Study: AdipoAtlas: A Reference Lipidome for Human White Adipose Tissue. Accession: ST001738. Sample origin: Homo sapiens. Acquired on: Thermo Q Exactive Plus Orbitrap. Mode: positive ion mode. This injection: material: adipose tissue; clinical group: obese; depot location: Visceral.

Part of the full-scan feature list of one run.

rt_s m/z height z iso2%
1037 565.483 5.7e5 1 -
1037 547.472 4.1e6 - -
1037 102.092 2.9e6 - -
1037 822.600 7.2e5 - -
1038 796.584 5.1e6 1 13
1038 177.055 1.8e6 - -
1038 584.516 1.0e6 - -
1038 770.570 9.5e5 1 -
1038 711.566 8.9e5 1 -
1038 794.568 8.9e5 - -
1038 603.438 8.3e5 - -
1038 818.567 5.3e5 1 -
1038 159.011 2.0e6 - -
1039 141.000 4.4e6 - -
1039 149.023 1.9e6 - -
1039 214.084 1.4e6 - -
1040 103.956 9.7e5 - -
1040 745.594 5.3e5 1 -
1040 285.242 8.8e5 1 -
1041 746.509 3.9e6 - -
1041 588.468 2.4e6 1 -
1041 692.558 2.0e6 1 12
1041 199.189 1.6e6 1 -
1041 548.475 1.6e6 1 -
1041 674.511 1.3e6 1 -
1041 337.273 8.3e5 1 -
1041 658.540 7.4e5 1 -
1041 768.491 5.6e5 1 -
1043 747.512 1.8e6 - -
1043 772.525 1.6e6 1 -
1043 752.548 1.4e6 1 -
1043 214.084 1.3e6 - -
1044 141.000 4.3e6 - -
1045 149.023 1.8e6 - -
1045 574.491 1.0e6 - -
1045 742.608 5.0e5 - -
1046 609.528 5.3e6 - -
1046 591.498 7.2e5 1 -
1047 141.000 4.7e6 - -
1047 146.980 3.1e6 - -
